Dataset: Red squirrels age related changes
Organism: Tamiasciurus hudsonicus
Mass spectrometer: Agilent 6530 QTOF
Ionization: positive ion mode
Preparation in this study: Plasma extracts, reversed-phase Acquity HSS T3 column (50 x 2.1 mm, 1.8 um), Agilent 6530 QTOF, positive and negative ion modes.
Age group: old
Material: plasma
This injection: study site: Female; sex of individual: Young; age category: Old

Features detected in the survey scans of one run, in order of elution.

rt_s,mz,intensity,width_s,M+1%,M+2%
1413,883.760,3.0e3,18,46,-
1413,173.961,9.7e3,72,-,-
1414,469.384,5.5e3,4,34,-
1414,951.741,3.3e3,23,78,-
1414,425.360,5.0e3,3,-,-
1414,666.618,4.9e3,22,-,-
1414,381.336,3.4e3,4,-,-
1414,144.969,3.3e3,25,-,-
1414,669.481,2.7e3,6,-,-
1414,580.443,2.6e3,5,-,-
1414,158.999,2.5e3,41,-,-
1415,133.930,4.7e3,45,-,-
1415,608.464,2.7e3,4,-,-
1415,888.796,2.5e3,16,-,-
1415,101.965,8.9e3,59,-,-
1415,478.391,5.9e3,7,-,-
1415,717.557,3.0e3,8,59,-
1416,802.596,1.5e4,4,54,28
1416,433.333,1.1e4,7,32,-
1416,421.329,4.8e3,4,27,-
1416,479.386,3.9e3,7,-,-
1416,139.983,3.5e3,44,-,-
1416,784.582,3.1e3,7,51,-
1416,786.590,2.9e3,23,-,-
1416,874.786,1.5e4,21,67,26
1416,917.697,9.4e3,4,-,-
1416,799.570,4.9e3,19,-,-
1416,547.339,4.3e3,4,37,-
1416,825.585,3.3e3,8,-,-
1417,947.732,1.3e4,3,61,28
1417,271.680,6.3e3,4,34,-
1417,723.505,4.4e3,4,62,-
1417,756.559,4.3e3,4,64,49
1417,251.166,3.4e3,3,-,-
1417,707.567,3.2e3,4,48,-
1417,734.572,2.9e3,4,-,-
1417,760.559,2.8e3,6,-,-
1417,919.705,2.5e3,4,-,-
1417,565.308,2.5e3,4,-,-
1417,772.551,9.3e3,5,48,43
1417,547.331,4.3e3,5,37,-
1417,855.736,3.0e3,28,-,-
1417,158.011,2.5e3,27,-,-
1418,752.524,5.8e3,8,58,-
1418,579.441,5.1e3,12,-,-
1418,147.953,4.5e3,44,-,-
1418,595.421,4.1e3,4,38,63
1418,187.983,3.2e3,44,-,-
1418,463.375,3.2e3,6,-,-
1418,159.982,7.6e3,48,-,-
1418,135.926,3.3e3,43,-,-
1418,290.927,3.1e3,37,-,-
1418,899.755,2.6e3,11,-,-
1418,925.768,2.5e3,8,-,-
1419,655.491,5.9e3,7,53,22
1419,425.341,4.2e3,3,-,-
1419,362.339,1.3e4,3,26,-
1419,435.344,8.8e3,5,29,-
1419,826.597,4.2e3,11,51,35
1419,651.463,2.8e3,8,46,-
1420,357.250,9.1e3,4,40,-
1420,705.555,1.1e4,4,40,-
1420,451.290,6.2e3,3,-,-
1420,138.972,4.8e3,60,-,-
1420,796.552,3.8e3,6,-,-
1420,351.258,3.8e3,3,-,-
1420,727.548,3.4e3,5,-,-
1420,110.009,3.1e3,46,-,-
1420,918.720,2.5e3,14,-,-
1421,116.986,7.7e3,58,-,-
1421,748.548,2.8e3,5,-,-
1421,167.010,6.9e3,58,-,-
1421,897.769,6.5e3,16,-,-
1421,873.763,3.7e3,17,-,-
1422,188.979,4.2e3,43,-,-
1422,935.730,3.8e3,22,-,-
1422,167.069,2.9e3,13,-,-
1422,64.016,2.8e3,32,-,-
1422,155.003,3.8e3,44,-,-
1422,608.997,3.3e3,71,-,-
1422,953.752,2.7e3,25,-,-
1422,92.967,2.5e3,59,-,-
1422,899.742,2.5e3,6,-,-
1423,896.766,9.2e3,16,-,-
1423,144.971,3.3e3,9,-,-
1423,323.710,2.9e3,4,44,-
1423,182.970,8.5e3,56,-,-
1423,630.448,6.8e3,5,-,-
1423,631.460,3.1e3,4,28,-
1424,872.769,5.8e3,16,-,-
1424,176.953,5.2e3,43,-,-
1424,898.776,4.4e3,20,-,-
1424,924.793,3.2e3,15,-,-
1424,925.778,3.1e3,6,-,-
1424,900.784,2.9e3,14,-,-
1424,476.407,2.8e3,10,-,-
1424,437.359,2.7e3,4,-,-
1424,899.754,2.7e3,6,-,-
1424,504.442,2.7e3,9,-,-
1424,891.733,2.6e3,21,-,-
1424,740.558,7.4e3,3,43,20
1424,431.353,5.4e3,15,-,-
1424,581.449,4.9e3,5,-,-
1424,205.987,4.5e3,64,19,-
1424,794.537,2.9e3,11,-,-
1424,447.351,2.8e3,3,-,-
1424,936.736,2.7e3,16,-,-
1424,718.581,2.6e3,3,-,-
1425,820.544,5.7e3,5,51,-
1426,750.513,1.6e4,4,47,-
1426,379.244,9.2e3,4,39,-
1426,824.575,7.0e3,7,47,-
1426,378.245,2.9e3,4,-,-
1426,846.563,5.6e3,5,-,-
1426,848.576,4.6e3,10,48,-
1426,791.530,2.5e3,5,-,-
1427,822.562,1.3e4,7,56,-
1427,781.539,7.0e3,6,31,-
1427,500.314,6.9e3,4,-,-
1427,868.509,5.9e3,4,61,-
1427,862.525,3.6e3,5,-,-
1427,759.022,3.2e3,3,107,-
1427,613.248,9.8e3,4,43,19
1427,858.482,8.1e3,4,55,48
1427,417.733,6.2e3,3,61,-
1427,798.009,4.0e3,4,-,-
1427,335.153,3.7e3,5,-,-
1427,919.465,3.0e3,6,91,43
1427,884.590,2.7e3,3,-,-
1427,416.736,2.5e3,4,73,-
1428,880.469,4.7e3,3,45,60
1428,766.538,4.4e3,6,57,38
1428,788.523,3.9e3,5,50,43
1428,870.469,3.4e3,2,56,-
1428,743.569,1.2e4,4,46,15
1428,380.268,6.0e3,3,43,-
1428,406.758,4.2e3,4,56,-
1428,214.988,4.0e3,67,-,-
1429,731.567,3.6e3,4,52,-
1429,122.977,3.4e3,46,-,-
1429,738.550,4.9e3,4,55,-
1429,657.506,4.5e3,10,46,-
1430,728.543,3.2e3,3,-,-
1430,127.957,1.2e4,60,-,-
1430,727.564,2.8e3,4,-,-
1430,925.783,2.8e3,4,53,-
1430,876.792,2.8e3,5,-,-
1430,158.999,2.7e3,15,-,-
1431,174.958,8.3e3,70,-,-
1431,305.018,2.9e3,16,-,-
1432,741.551,5.8e3,3,-,-
1432,784.508,5.0e3,3,60,-
1432,773.515,2.8e3,3,-,-
1432,589.247,2.7e3,3,-,-
1432,394.756,2.6e3,4,-,-
1432,844.522,2.5e3,7,-,-
1432,719.570,1.1e4,4,42,-
1432,396.746,7.2e3,7,53,-
1432,741.546,6.4e3,5,-,-
1432,393.758,4.4e3,4,-,-
1432,373.242,3.7e3,4,48,-
1432,834.486,3.2e3,3,51,55
1432,769.510,3.0e3,2,72,-
1433,373.247,2.7e3,5,65,-
1433,433.754,3.5e3,4,-,-
1433,449.366,3.2e3,6,-,-
1433,146.957,2.5e3,20,-,-
1434,447.347,5.0e3,4,-,-
1434,899.727,3.2e3,7,-,-
1434,625.465,2.6e3,4,-,-
1434,492.438,6.8e3,4,-,-
1434,727.571,5.2e3,4,55,-
1434,447.352,4.3e3,6,-,-
1434,243.169,4.1e3,3,-,-
1434,542.309,3.8e3,3,53,-
1434,478.424,3.4e3,3,44,-
1434,786.544,3.3e3,6,-,-
1434,393.300,2.5e3,3,-,-
1435,189.638,9.2e3,3,26,-
1435,263.682,5.6e3,4,-,-
1435,549.308,5.2e3,4,38,46
1435,485.349,4.5e3,4,38,-
1436,553.392,1.0e4,3,39,-
1436,421.754,1.4e4,3,47,-
1437,814.532,6.2e3,3,71,-
1437,384.747,6.1e3,3,49,-
1437,820.521,3.8e3,4,-,-
1437,861.502,3.8e3,4,-,-
1437,613.249,9.4e3,8,46,-
1437,390.746,4.9e3,3,57,-
1437,884.483,4.9e3,9,-,-
1437,789.526,2.7e3,8,-,-
1438,500.315,1.4e4,5,29,-
1438,812.023,4.7e3,6,65,-
1438,774.527,3.4e3,4,88,-
1438,319.195,3.3e3,8,-,-
1438,284.126,4.0e3,7,49,-
1438,821.020,3.9e3,6,69,44
1438,800.854,3.2e3,6,-,-
1439,337.165,8.4e3,7,23,41
